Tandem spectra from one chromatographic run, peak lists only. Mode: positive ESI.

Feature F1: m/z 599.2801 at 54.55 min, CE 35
{(427.3786, 2) | (445.2559, 100) | (451.1856, 4) | (452.2584, 3) | (469.3247, 4) | (470.2709, 1) | (523.3646, 1) | (562.7710, 1) | (563.3904, 2) | (580.3351, 7) | (581.4195, 40)}

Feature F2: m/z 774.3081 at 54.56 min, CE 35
{(339.3674, 2) | (431.3008, 2) | (541.2827, 1) | (549.4061, 2) | (573.3174, 3) | (591.4224, 5) | (609.3601, 17) | (627.3604, 11) | (645.3464, 4) | (663.3782, 2) | (681.3399, 3) | (698.9048, 1) | (702.3644, 3) | (720.3817, 6) | (737.7908, 5) | (738.4722, 39) | (755.5648, 10) | (756.3048, 100)}

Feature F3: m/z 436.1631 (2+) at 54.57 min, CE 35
{(234.1489, 3) | (308.1257, 17) | (320.2764, 5) | (325.1988, 3) | (334.1794, 2) | (362.7391, 100) | (371.7792, 27) | (392.1494, 3) | (398.6927, 11) | (417.3960, 6) | (418.3514, 5) | (427.1335, 9) | (427.8139, 3) | (564.2228, 7) | (566.3394, 5) | (590.1829, 4) | (595.4092, 3) | (636.4422, 3)}

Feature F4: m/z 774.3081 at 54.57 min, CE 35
{(301.0786, 4) | (432.5231, 2) | (574.3897, 4) | (591.5141, 3) | (592.4340, 5) | (609.3500, 11) | (610.3909, 14) | (627.4258, 9) | (628.4484, 11) | (645.3608, 2) | (646.3140, 4) | (664.3439, 2) | (720.2724, 2) | (721.3128, 7) | (738.4180, 26) | (739.3441, 47) | (756.3387, 50) | (757.2800, 100)}

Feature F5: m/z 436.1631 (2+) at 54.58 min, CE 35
{(130.0331, 3) | (308.0877, 28) | (320.2441, 6) | (362.7369, 100) | (363.4069, 39) | (371.8411, 29) | (372.7271, 4) | (398.8314, 15) | (417.3210, 3) | (418.3437, 4) | (427.6167, 8) | (489.3381, 3) | (564.2258, 11) | (565.3279, 3) | (566.3049, 4) | (590.3390, 4) | (595.4081, 3) | (719.3389, 4)}

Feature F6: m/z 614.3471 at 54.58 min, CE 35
{(313.0452, 7) | (370.4228, 6) | (435.2037, 7) | (449.3018, 11) | (453.1282, 8) | (467.3310, 28) | (485.2857, 17) | (561.2700, 13) | (562.3038, 10) | (563.8968, 8) | (578.1636, 6) | (579.3788, 14) | (580.3779, 9) | (581.6730, 9) | (582.3882, 12) | (595.3058, 64) | (596.2498, 100) | (597.2896, 7)}

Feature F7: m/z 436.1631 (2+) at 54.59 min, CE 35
{(179.0548, 2) | (234.1202, 2) | (308.2599, 17) | (320.1453, 2) | (362.7369, 100) | (371.7253, 24) | (392.2426, 2) | (398.6935, 12) | (407.1599, 2) | (417.3076, 6) | (418.3026, 4) | (427.3667, 8) | (564.2491, 8) | (566.4015, 4) | (590.1746, 5) | (595.2890, 5) | (719.3291, 4) | (742.2496, 2)}

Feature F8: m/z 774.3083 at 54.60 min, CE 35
{(274.1923, 3) | (301.2621, 3) | (574.4478, 5) | (592.4111, 7) | (609.3480, 10) | (610.3955, 19) | (627.2952, 10) | (628.3392, 13) | (645.4261, 4) | (646.4126, 3) | (682.5290, 3) | (703.4785, 3) | (720.3002, 3) | (721.3670, 9) | (738.3361, 21) | (739.4395, 52) | (756.4188, 49) | (757.3111, 100)}

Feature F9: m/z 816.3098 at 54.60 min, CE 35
{(593.0460, 2) | (594.3089, 2) | (611.3083, 1) | (612.3644, 1) | (650.3784, 3) | (651.4102, 3) | (667.3105, 2) | (668.4919, 8) | (669.3885, 19) | (685.5668, 3) | (686.5231, 11) | (687.3630, 17) | (723.4672, 1) | (740.0325, 1) | (780.4406, 5) | (797.6124, 16) | (798.4091, 100)}

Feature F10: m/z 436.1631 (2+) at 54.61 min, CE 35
{(153.1583, 2) | (179.0599, 2) | (308.1683, 17) | (320.2601, 4) | (362.8204, 100) | (363.8170, 7) | (371.8261, 24) | (372.8623, 3) | (398.8050, 13) | (417.3177, 2) | (418.2568, 2) | (427.5134, 7) | (564.2903, 7) | (565.2023, 4) | (566.3972, 5) | (590.2117, 5) | (595.4642, 3) | (719.3283, 3)}

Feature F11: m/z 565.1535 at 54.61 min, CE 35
{(271.0846, 100) | (386.4065, 1) | (403.2742, 5) | (418.4037, 1) | (433.1546, 43) | (435.3261, 5) | (436.1760, 1) | (504.3923, 2) | (505.4250, 2) | (520.4840, 2) | (521.4553, 1) | (528.4534, 1) | (546.3077, 7) | (547.4011, 9) | (548.4247, 3) | (556.0208, 1)}

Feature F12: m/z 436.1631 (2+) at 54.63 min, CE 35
{(234.2053, 3) | (308.0922, 19) | (320.0732, 5) | (362.7687, 100) | (371.6522, 19) | (372.3314, 4) | (392.2750, 2) | (398.6801, 10) | (417.3477, 7) | (418.4121, 3) | (426.5322, 3) | (427.5460, 6) | (564.2791, 7) | (566.3531, 3) | (590.3213, 5) | (595.3777, 3) | (719.3347, 4) | (742.3914, 2)}

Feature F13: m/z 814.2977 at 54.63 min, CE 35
{(449.3839, 2) | (564.2307, 4) | (566.3588, 2) | (575.3574, 2) | (592.2294, 11) | (610.3956, 20) | (649.3571, 15) | (650.4976, 4) | (666.7336, 10) | (667.3639, 76) | (668.4787, 2) | (684.7515, 8) | (685.3632, 83) | (703.2458, 2) | (721.3531, 4) | (739.4072, 10) | (778.4255, 11) | (796.3528, 100)}

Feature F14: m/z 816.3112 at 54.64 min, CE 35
{(566.5184, 1) | (593.3423, 1) | (594.4042, 2) | (611.1719, 2) | (612.1852, 2) | (650.5948, 1) | (651.5561, 4) | (667.3939, 2) | (668.5930, 9) | (669.4235, 15) | (685.6052, 4) | (686.4764, 10) | (687.4399, 18) | (723.6000, 2) | (740.2307, 1) | (741.3853, 1) | (780.4193, 6) | (798.3030, 100)}

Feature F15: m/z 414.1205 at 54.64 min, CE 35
{(161.9334, 2) | (190.0294, 2) | (207.0872, 10) | (207.9834, 6) | (240.9751, 15) | (265.1926, 5) | (282.2320, 1) | (310.2490, 1) | (328.2585, 4) | (350.3786, 6) | (352.3336, 2) | (368.1659, 22) | (378.1116, 6) | (396.1265, 100)}

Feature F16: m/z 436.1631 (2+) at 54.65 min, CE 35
{(130.0670, 2) | (308.1343, 17) | (309.2380, 2) | (320.1698, 3) | (362.8925, 100) | (363.7656, 24) | (371.8736, 26) | (372.7730, 6) | (398.9272, 10) | (399.7536, 3) | (418.3930, 3) | (427.5424, 6) | (428.2810, 4) | (564.2554, 7) | (566.3751, 4) | (590.2504, 4) | (595.3578, 3) | (719.3331, 4)}

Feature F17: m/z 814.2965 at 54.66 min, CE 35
{(435.3893, 2) | (541.4025, 2) | (564.4271, 4) | (574.4149, 3) | (592.3533, 13) | (593.3957, 2) | (610.2269, 26) | (649.3354, 11) | (650.3775, 11) | (667.2733, 90) | (668.3764, 4) | (684.6097, 12) | (685.4169, 100) | (721.3773, 8) | (739.4199, 11) | (751.7685, 3) | (778.4216, 8) | (796.3436, 88)}

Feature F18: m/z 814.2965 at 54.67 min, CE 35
{(593.3835, 2) | (594.3071, 3) | (611.2125, 3) | (612.3431, 3) | (650.4213, 2) | (651.3575, 4) | (667.4373, 2) | (668.3764, 12) | (669.3188, 25) | (685.3987, 5) | (686.3045, 18) | (687.4302, 27) | (722.1588, 1) | (723.4149, 2) | (741.4794, 2) | (780.3824, 6) | (797.8338, 41) | (798.4582, 100)}

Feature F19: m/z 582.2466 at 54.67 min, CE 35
{(273.1224, 3) | (274.1607, 6) | (295.1410, 6) | (308.2423, 2) | (350.1874, 4) | (389.2826, 7) | (409.1339, 8) | (417.2659, 11) | (427.1777, 15) | (428.2985, 4) | (435.1864, 100) | (452.5123, 8) | (453.3239, 15) | (507.4127, 17) | (546.4415, 6) | (563.5703, 9) | (564.3270, 25) | (565.2953, 2)}

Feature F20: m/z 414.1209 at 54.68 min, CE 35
{(161.9441, 2) | (174.1487, 1) | (189.1462, 2) | (189.9609, 2) | (207.0969, 12) | (208.0787, 8) | (240.9749, 16) | (265.1985, 5) | (282.1078, 2) | (328.1566, 5) | (350.2635, 5) | (352.4300, 2) | (368.1148, 23) | (378.0792, 9) | (396.1148, 100)}

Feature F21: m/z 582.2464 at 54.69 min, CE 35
{(179.0278, 3) | (274.2208, 5) | (295.1730, 8) | (350.2097, 5) | (389.3875, 5) | (409.2007, 8) | (417.2924, 15) | (427.2457, 13) | (428.2045, 3) | (435.2534, 100) | (452.5396, 8) | (453.2332, 16) | (507.2982, 18) | (522.3776, 2) | (546.3958, 5) | (563.4995, 9) | (564.3193, 34) | (565.3585, 3)}

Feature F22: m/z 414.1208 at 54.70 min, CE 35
{(162.0615, 2) | (174.0951, 1) | (189.0837, 2) | (190.0398, 3) | (207.1795, 12) | (208.0403, 7) | (240.9406, 16) | (265.1405, 3) | (282.2254, 2) | (328.2349, 3) | (333.7874, 1) | (350.3516, 5) | (352.3702, 2) | (368.0581, 21) | (378.0916, 8) | (396.1148, 100)}

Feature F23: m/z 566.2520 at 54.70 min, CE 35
{(271.0884, 5) | (272.1280, 3) | (370.3466, 2) | (388.3224, 100) | (433.2098, 1) | (434.2244, 1) | (491.3538, 2) | (509.3696, 2) | (548.3460, 5)}

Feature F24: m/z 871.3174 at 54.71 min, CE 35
{(417.4377, 5) | (435.2327, 6) | (564.2559, 10) | (566.3668, 5) | (577.3137, 4) | (595.4321, 23) | (613.2637, 27) | (667.1998, 4) | (698.1776, 4) | (724.4297, 100) | (741.7874, 6) | (742.4377, 64) | (796.2827, 12) | (809.6114, 4) | (827.4182, 4) | (835.4822, 5) | (852.6926, 17) | (853.5079, 38)}

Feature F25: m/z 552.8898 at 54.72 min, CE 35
{(415.1568, 6) | (423.0643, 7) | (436.2982, 11) | (450.2719, 22) | (450.9459, 6) | (478.8557, 42) | (479.8486, 19) | (487.9302, 100) | (488.8445, 25) | (490.1843, 27) | (491.3287, 7) | (514.7539, 16) | (516.3932, 15) | (520.3402, 7) | (534.3099, 32) | (535.4128, 25) | (536.4521, 14) | (543.5210, 18)}

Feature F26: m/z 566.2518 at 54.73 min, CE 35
{(271.1519, 4) | (272.0852, 1) | (370.3241, 2) | (388.3032, 100) | (422.4050, 1) | (433.1202, 2) | (491.3702, 2) | (509.3908, 2) | (548.3756, 4)}

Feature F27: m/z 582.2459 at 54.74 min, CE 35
{(274.1472, 6) | (295.1899, 6) | (308.2239, 4) | (350.3260, 3) | (389.3115, 7) | (409.3418, 7) | (417.2183, 13) | (427.2471, 18) | (428.2415, 3) | (435.2242, 100) | (452.5214, 8) | (453.3301, 17) | (507.4018, 15) | (522.3441, 4) | (546.3906, 7) | (563.5220, 13) | (564.4114, 30) | (565.3401, 3)}

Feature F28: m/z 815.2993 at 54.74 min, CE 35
{(435.2983, 3) | (564.2869, 4) | (592.3434, 7) | (593.4197, 5) | (610.2489, 17) | (611.3273, 5) | (649.3489, 4) | (650.4417, 8) | (651.4894, 3) | (667.3827, 55) | (668.3245, 29) | (685.3259, 100) | (686.3047, 36) | (722.3888, 3) | (739.3233, 7) | (740.4108, 4) | (796.3660, 51) | (797.4676, 36)}

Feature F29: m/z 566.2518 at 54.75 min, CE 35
{(370.2845, 2) | (388.3150, 100) | (389.2976, 25) | (422.3326, 1) | (491.2485, 2) | (509.4334, 2) | (548.4022, 4) | (549.3382, 1)}

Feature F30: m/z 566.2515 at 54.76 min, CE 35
{(271.1049, 2) | (370.3530, 2) | (388.3110, 100) | (422.3134, 1) | (491.2187, 2) | (509.4496, 2) | (548.3741, 4)}

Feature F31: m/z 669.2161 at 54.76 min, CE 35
{(323.0749, 42) | (339.2404, 23) | (341.1577, 17) | (362.2697, 22) | (380.3111, 20) | (463.3328, 26) | (491.2758, 58) | (493.1200, 28) | (501.2034, 18) | (522.3445, 16) | (539.3283, 21) | (578.7828, 16) | (594.3354, 16) | (598.0396, 15) | (604.9629, 15) | (632.6498, 15) | (650.2325, 69) | (651.3535, 100)}

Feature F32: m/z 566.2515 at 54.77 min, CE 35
{(370.2833, 2) | (388.3284, 100) | (389.3007, 27) | (422.3707, 1) | (491.3890, 1) | (509.4006, 2) | (548.3931, 4) | (549.5177, 1)}

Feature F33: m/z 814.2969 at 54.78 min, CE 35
{(435.2693, 2) | (564.2884, 4) | (592.2610, 7) | (593.3275, 5) | (610.2732, 13) | (611.3496, 4) | (649.5901, 4) | (650.4036, 6) | (667.3996, 54) | (668.3474, 18) | (685.3305, 100) | (686.3390, 29) | (721.3562, 4) | (739.3520, 8) | (740.3770, 3) | (778.4401, 2) | (796.3934, 56) | (797.4078, 23)}

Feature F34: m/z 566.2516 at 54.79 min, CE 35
{(370.4402, 2) | (388.3081, 100) | (389.2913, 25) | (491.2825, 2) | (509.4620, 1) | (548.4039, 3) | (549.3719, 1)}

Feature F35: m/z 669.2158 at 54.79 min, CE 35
{(293.2396, 19) | (323.3091, 38) | (341.0842, 16) | (356.9252, 25) | (377.1440, 17) | (380.1916, 28) | (463.3630, 22) | (491.0151, 49) | (522.4803, 35) | (540.3450, 20) | (604.0444, 16) | (612.3698, 20) | (618.6700, 19) | (624.4624, 24) | (632.8323, 30) | (645.7338, 21) | (650.4788, 65) | (651.3610, 100)}

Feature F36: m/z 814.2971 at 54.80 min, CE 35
{(435.3839, 2) | (564.3188, 3) | (575.3428, 2) | (592.3152, 8) | (593.2656, 4) | (610.2629, 16) | (611.2914, 5) | (649.3476, 4) | (650.3797, 6) | (667.3762, 55) | (668.3080, 18) | (685.2716, 100) | (686.2883, 26) | (721.3557, 4) | (739.3438, 6) | (740.3378, 3) | (796.3863, 58) | (797.3865, 22)}

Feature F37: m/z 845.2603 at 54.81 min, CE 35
{(271.2027, 85) | (300.9875, 20) | (343.0180, 23) | (433.3810, 21) | (519.3290, 81) | (520.4201, 36) | (522.5496, 21) | (697.1800, 29) | (716.2269, 20) | (764.3206, 19) | (769.2462, 20) | (783.4165, 25) | (799.3193, 33) | (801.4005, 26) | (815.0547, 34) | (818.2874, 23) | (826.4230, 100) | (827.3117, 58)}

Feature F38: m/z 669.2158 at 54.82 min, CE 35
{(291.3343, 20) | (323.1567, 61) | (341.3265, 18) | (380.3105, 54) | (491.2822, 15) | (501.3129, 18) | (503.1899, 16) | (521.8144, 19) | (548.4952, 15) | (584.6625, 15) | (594.3192, 39) | (621.1270, 15) | (623.6691, 19) | (624.5333, 15) | (632.3958, 24) | (633.4249, 32) | (650.6119, 53) | (651.4695, 100)}

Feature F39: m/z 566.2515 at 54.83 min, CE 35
{(370.2925, 1) | (371.3917, 2) | (388.3237, 48) | (389.3198, 100) | (390.3014, 16) | (423.3177, 1) | (492.2444, 2) | (510.3413, 1) | (549.3301, 4) | (550.4384, 1)}

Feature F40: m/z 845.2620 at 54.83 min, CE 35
{(271.0301, 34) | (491.4134, 20) | (518.9666, 100) | (519.7736, 25) | (537.3702, 32) | (538.4516, 23) | (682.6446, 20) | (715.7033, 56) | (725.0069, 23) | (749.0194, 20) | (759.3741, 20) | (783.1859, 19) | (794.5346, 64) | (801.5829, 20) | (805.8513, 28) | (826.5899, 23) | (827.2420, 39) | (833.5706, 34)}

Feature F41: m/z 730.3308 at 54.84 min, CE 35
{(215.0509, 2) | (231.0958, 2) | (257.0692, 3) | (277.3021, 7) | (309.3195, 1) | (419.1605, 2) | (437.2413, 23) | (455.2780, 13) | (473.2067, 5) | (619.5306, 2) | (620.3509, 3) | (637.5543, 2) | (655.4260, 7) | (677.5109, 2) | (694.4844, 17) | (695.3993, 14) | (712.4000, 100) | (713.3092, 1)}

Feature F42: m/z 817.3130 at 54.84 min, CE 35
{(271.1389, 1) | (584.2678, 1) | (594.2914, 2) | (612.1426, 3) | (613.2573, 1) | (651.4660, 3) | (652.4232, 2) | (669.3550, 23) | (670.3935, 6) | (687.2175, 33) | (688.2825, 9) | (723.4628, 2) | (741.4828, 2) | (780.4143, 4) | (781.4313, 2) | (798.4229, 100) | (799.4005, 40)}

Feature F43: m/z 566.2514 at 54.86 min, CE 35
{(370.2794, 1) | (371.3541, 3) | (388.3563, 56) | (389.3257, 100) | (390.2692, 18) | (492.2587, 2) | (510.3699, 2) | (549.3871, 4) | (550.4509, 1)}

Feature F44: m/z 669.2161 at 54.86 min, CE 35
{(323.3211, 20) | (425.1903, 19) | (459.5226, 21) | (491.3934, 23) | (502.4962, 23) | (524.3630, 22) | (540.3382, 37) | (541.2458, 23) | (601.6577, 20) | (612.2014, 23) | (624.5112, 20) | (625.3929, 27) | (639.5139, 27) | (651.3707, 87) | (652.3438, 100) | (653.4730, 28) | (656.2791, 21) | (658.3507, 24)}

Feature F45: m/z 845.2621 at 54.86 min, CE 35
{(271.1358, 23) | (343.1631, 13) | (433.2147, 17) | (519.2888, 71) | (552.5116, 12) | (639.5579, 11) | (641.3596, 25) | (697.3101, 18) | (715.5344, 25) | (716.4541, 17) | (735.5737, 14) | (756.8632, 11) | (779.3525, 17) | (780.2808, 19) | (794.3349, 16) | (800.2122, 16) | (826.5965, 100) | (827.5291, 23)}

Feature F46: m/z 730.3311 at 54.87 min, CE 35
{(215.1282, 2) | (231.1964, 2) | (257.1190, 3) | (277.2127, 8) | (419.1724, 2) | (437.3044, 24) | (455.3048, 15) | (473.2292, 5) | (584.4689, 1) | (619.4354, 2) | (620.2849, 2) | (637.3214, 3) | (655.4566, 9) | (676.9100, 2) | (694.4455, 16) | (695.4939, 8) | (712.4144, 100) | (713.4960, 2)}

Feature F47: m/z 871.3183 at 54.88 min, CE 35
{(417.3781, 6) | (435.4102, 9) | (564.3481, 7) | (566.3337, 5) | (595.3151, 23) | (613.2415, 22) | (680.4575, 6) | (706.4149, 4) | (723.4409, 5) | (724.4686, 100) | (741.7270, 14) | (742.4181, 89) | (796.2480, 11) | (809.4040, 3) | (827.4786, 8) | (835.4614, 7) | (852.4281, 9) | (853.3760, 41)}

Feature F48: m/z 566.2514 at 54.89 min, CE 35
{(371.3210, 2) | (388.2954, 50) | (389.3183, 100) | (390.3788, 17) | (492.3121, 2) | (510.4536, 2) | (549.3871, 4) | (550.4106, 2)}

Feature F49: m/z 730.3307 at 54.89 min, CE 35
{(214.9818, 3) | (231.0422, 2) | (257.1227, 4) | (277.1608, 7) | (309.3480, 2) | (419.1036, 2) | (437.3000, 30) | (455.2775, 15) | (473.3043, 5) | (619.4304, 3) | (620.4888, 3) | (637.4474, 5) | (655.4680, 10) | (677.3047, 2) | (694.4501, 15) | (695.4355, 6) | (712.4068, 100) | (713.3583, 2)}

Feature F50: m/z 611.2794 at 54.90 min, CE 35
{(254.2177, 1) | (339.3342, 4) | (433.3306, 1) | (447.3891, 7) | (465.3351, 3) | (479.2437, 2) | (521.4083, 2) | (533.2598, 2) | (543.3027, 4) | (544.3222, 2) | (547.1772, 1) | (557.3832, 1) | (561.3272, 100) | (575.3853, 6) | (577.3154, 2) | (579.3360, 24) | (592.5628, 3) | (593.3383, 58)}

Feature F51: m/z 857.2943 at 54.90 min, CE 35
{(327.3153, 21) | (403.3699, 15) | (421.3977, 15) | (549.2715, 16) | (581.3940, 49) | (584.3120, 24) | (599.3666, 32) | (710.4210, 38) | (711.5048, 12) | (725.3625, 11) | (727.3256, 33) | (728.4515, 79) | (741.3627, 11) | (763.5786, 9) | (821.6204, 9) | (831.8705, 19) | (838.4587, 33) | (839.4172, 100)}

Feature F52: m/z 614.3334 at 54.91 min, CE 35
{(449.3436, 9) | (463.3649, 5) | (467.4642, 15) | (485.3970, 25) | (531.3190, 5) | (545.4241, 10) | (549.7093, 8) | (563.3206, 53) | (564.4083, 42) | (572.9813, 7) | (578.4645, 9) | (581.3527, 15) | (582.5308, 13) | (588.9554, 6) | (595.3310, 69) | (596.3162, 100) | (599.3459, 7) | (605.3788, 5)}

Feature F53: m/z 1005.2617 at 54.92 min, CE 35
{(325.1725, 2) | (337.3187, 1) | (403.1782, 1) | (433.0884, 2) | (439.3899, 1) | (519.3219, 14) | (703.1881, 2) | (801.3046, 2) | (855.5924, 1) | (857.3652, 5) | (875.3634, 4) | (904.4987, 1) | (968.5448, 1) | (973.3641, 2) | (975.3176, 100) | (986.3782, 9) | (987.2352, 9)}

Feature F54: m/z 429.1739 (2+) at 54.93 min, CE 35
{(130.0419, 7) | (145.0572, 8) | (291.6477, 18) | (308.0671, 9) | (313.2447, 9) | (327.2498, 15) | (355.8090, 86) | (364.0761, 11) | (364.7220, 100) | (365.3432, 13) | (391.6778, 27) | (411.1920, 8) | (420.1449, 17) | (421.1077, 14) | (550.2709, 14) | (581.3577, 9) | (584.2828, 22) | (599.4601, 14)}

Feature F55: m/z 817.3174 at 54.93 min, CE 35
{(271.1313, 3) | (519.2610, 3) | (584.2565, 2) | (594.1956, 4) | (612.2388, 3) | (613.2296, 3) | (652.4341, 5) | (668.7458, 4) | (669.5082, 20) | (670.3932, 13) | (686.8054, 7) | (687.4766, 30) | (688.3887, 14) | (741.2558, 3) | (780.5076, 5) | (781.4077, 3) | (798.3916, 100) | (799.4703, 87)}

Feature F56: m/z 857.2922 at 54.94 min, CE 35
{(327.1631, 17) | (421.3309, 8) | (519.3019, 15) | (550.2440, 12) | (559.4281, 9) | (581.4124, 86) | (584.2959, 25) | (599.2692, 21) | (635.5650, 8) | (675.2767, 8) | (692.2135, 13) | (709.1985, 20) | (710.3091, 82) | (727.2758, 32) | (728.2186, 100) | (821.4034, 10) | (838.5994, 35) | (839.5023, 62)}

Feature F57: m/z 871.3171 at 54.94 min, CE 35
{(417.3330, 6) | (435.2095, 8) | (564.2731, 6) | (566.2266, 4) | (595.3061, 26) | (613.2780, 25) | (698.5495, 4) | (705.5272, 4) | (706.4263, 4) | (723.2652, 9) | (724.3640, 100) | (741.0738, 8) | (742.3036, 78) | (795.7045, 4) | (809.5533, 5) | (827.4664, 9) | (852.3718, 12) | (853.3470, 36)}

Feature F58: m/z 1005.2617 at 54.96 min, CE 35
{(337.2687, 2) | (433.2298, 2) | (475.0175, 3) | (519.2787, 23) | (703.1249, 3) | (728.3602, 1) | (857.2048, 6) | (857.8204, 2) | (875.2905, 2) | (876.4260, 3) | (889.2747, 2) | (950.9264, 1) | (956.4486, 1) | (972.6334, 1) | (975.2631, 100) | (986.0322, 6) | (986.7690, 7) | (987.4647, 12)}

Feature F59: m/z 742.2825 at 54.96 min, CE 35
{(339.2009, 3) | (388.3271, 4) | (399.2567, 3) | (417.4308, 4) | (474.1878, 3) | (492.3816, 5) | (577.3701, 50) | (594.1240, 3) | (595.3549, 33) | (612.3279, 4) | (613.2849, 8) | (631.3693, 5) | (649.2914, 9) | (667.5402, 3) | (688.4398, 4) | (706.2923, 58) | (723.6525, 16) | (724.3179, 100)}

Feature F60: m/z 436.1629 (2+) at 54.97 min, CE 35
{(179.0356, 2) | (308.0851, 15) | (320.1923, 3) | (362.8364, 100) | (363.7645, 8) | (371.8444, 21) | (372.6914, 2) | (398.8237, 10) | (417.3044, 2) | (418.3932, 2) | (427.5908, 4) | (564.2194, 5) | (566.2800, 3) | (590.2562, 5) | (591.1852, 2) | (595.3764, 3) | (596.4266, 2) | (719.2441, 3)}

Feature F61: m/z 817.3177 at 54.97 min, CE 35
{(437.4557, 2) | (584.2104, 2) | (594.2054, 2) | (595.2702, 2) | (612.3080, 2) | (651.3779, 2) | (669.3777, 19) | (670.4155, 14) | (686.6191, 3) | (687.3598, 25) | (688.4661, 11) | (723.3605, 1) | (741.3524, 2) | (773.4412, 2) | (780.3887, 5) | (781.5102, 3) | (798.4000, 100) | (799.3754, 85)}

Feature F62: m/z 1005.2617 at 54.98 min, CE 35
{(337.1257, 2) | (519.1953, 16) | (703.1984, 3) | (975.2175, 100) | (976.2291, 10) | (987.2112, 10) | (988.3895, 2)}

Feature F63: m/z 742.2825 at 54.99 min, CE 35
{(274.1923, 2) | (399.2826, 3) | (416.3052, 2) | (417.3328, 4) | (449.2106, 2) | (474.3061, 2) | (492.2844, 5) | (577.3604, 43) | (594.6263, 4) | (595.3826, 30) | (612.2181, 3) | (613.3171, 5) | (631.3254, 5) | (649.4373, 8) | (667.4485, 3) | (688.4413, 3) | (706.3109, 49) | (724.2546, 100)}

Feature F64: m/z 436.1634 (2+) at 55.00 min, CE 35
{(179.1006, 2) | (308.0673, 13) | (320.2100, 4) | (362.7563, 100) | (371.6664, 16) | (372.3042, 2) | (398.7214, 11) | (417.2622, 5) | (418.3294, 4) | (426.9984, 6) | (427.7784, 2) | (564.2936, 6) | (566.3602, 2) | (590.1996, 5) | (595.3260, 3) | (719.2125, 4) | (724.4343, 2) | (742.2585, 2)}

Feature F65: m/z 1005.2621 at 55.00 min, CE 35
{(325.2717, 1) | (337.2686, 1) | (519.2393, 12) | (651.4274, 1) | (703.0239, 2) | (821.2743, 2) | (857.3549, 3) | (863.9329, 1) | (875.3276, 2) | (889.2446, 2) | (968.5172, 1) | (975.2771, 100) | (986.4246, 8) | (987.3843, 10)}

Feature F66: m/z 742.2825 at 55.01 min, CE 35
{(399.2521, 3) | (417.3013, 4) | (449.2335, 3) | (492.3605, 4) | (577.3383, 36) | (578.3272, 19) | (595.2991, 30) | (596.3892, 10) | (613.3343, 5) | (614.3527, 2) | (632.3137, 3) | (649.4203, 5) | (650.4909, 3) | (667.4915, 3) | (706.3585, 45) | (707.3754, 22) | (724.3232, 100) | (725.3068, 43)}

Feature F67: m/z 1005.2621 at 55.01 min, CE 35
{(337.1383, 3) | (519.1483, 18) | (520.3548, 1) | (703.1189, 2) | (897.3837, 1) | (975.1696, 100) | (976.1633, 14) | (987.2703, 12) | (988.3090, 2)}

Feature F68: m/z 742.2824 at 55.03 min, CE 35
{(274.1171, 2) | (399.4082, 3) | (417.3158, 4) | (433.2663, 2) | (449.3790, 3) | (467.0601, 3) | (474.4058, 3) | (492.3288, 5) | (577.3499, 49) | (595.2701, 34) | (613.2133, 6) | (631.3114, 5) | (649.3958, 7) | (667.4958, 5) | (688.5153, 3) | (706.4091, 61) | (723.7280, 9) | (724.3441, 100)}

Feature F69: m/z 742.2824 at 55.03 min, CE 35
{(399.3524, 3) | (417.3743, 3) | (449.2745, 3) | (474.2947, 2) | (492.2990, 4) | (577.3562, 39) | (578.3676, 7) | (595.3536, 30) | (596.3786, 4) | (613.2684, 6) | (631.3737, 3) | (649.3518, 6) | (667.3533, 3) | (688.4086, 2) | (706.3715, 49) | (707.4669, 9) | (724.3224, 100) | (725.3364, 17)}

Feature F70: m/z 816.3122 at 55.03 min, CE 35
{(584.4451, 1) | (594.2946, 3) | (611.3600, 2) | (612.2844, 2) | (651.3481, 3) | (668.2796, 7) | (669.3343, 21) | (685.7555, 7) | (686.5454, 11) | (687.3668, 18) | (723.3207, 1) | (740.3004, 2) | (741.3117, 1) | (780.3478, 5) | (797.6636, 14) | (798.4053, 100)}

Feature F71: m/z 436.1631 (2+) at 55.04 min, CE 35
{(153.0222, 2) | (179.0147, 2) | (298.5352, 2) | (308.1344, 15) | (320.1722, 4) | (362.7493, 100) | (371.7304, 18) | (392.2613, 2) | (398.7989, 9) | (417.2243, 6) | (418.3063, 3) | (426.5468, 3) | (427.5278, 6) | (564.2200, 6) | (566.4515, 2) | (590.2480, 7) | (595.2761, 4) | (719.3102, 3)}

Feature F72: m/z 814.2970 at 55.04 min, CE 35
{(411.1134, 2) | (435.2555, 2) | (523.2039, 2) | (541.3603, 2) | (564.2294, 4) | (575.1789, 3) | (592.3391, 9) | (610.2993, 25) | (649.3471, 4) | (650.4371, 5) | (667.3871, 64) | (668.3594, 3) | (685.2876, 100) | (721.4171, 5) | (739.3455, 10) | (778.4118, 3) | (795.4117, 2) | (796.5092, 58)}

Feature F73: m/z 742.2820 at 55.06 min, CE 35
{(399.2397, 3) | (417.2580, 4) | (449.3000, 3) | (474.2950, 2) | (492.2978, 4) | (577.3626, 39) | (578.3575, 8) | (595.3114, 35) | (596.4194, 7) | (613.3077, 6) | (631.3437, 4) | (649.3674, 7) | (667.3857, 3) | (688.3613, 2) | (706.3597, 52) | (707.4532, 13) | (724.2786, 100) | (725.3553, 23)}

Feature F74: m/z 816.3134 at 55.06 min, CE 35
{(437.4462, 1) | (584.3072, 2) | (594.3659, 2) | (611.2383, 3) | (612.1986, 2) | (651.5182, 3) | (667.5427, 2) | (668.5040, 7) | (669.3879, 19) | (685.4212, 2) | (686.3207, 13) | (687.3033, 17) | (723.4572, 2) | (740.3171, 1) | (741.2984, 1) | (780.3970, 3) | (797.5091, 10) | (798.4018, 100)}

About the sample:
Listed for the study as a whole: Petroselinum crispum, blank sample
MS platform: LTQ-FT (Thermo Fisher Scientific)
Sample: tissue: root; treatment: cultivation shelf grown; cultivar: Paramount; organism: Petroselinum crispum
Project: LC-MS analysis of parsley
Repository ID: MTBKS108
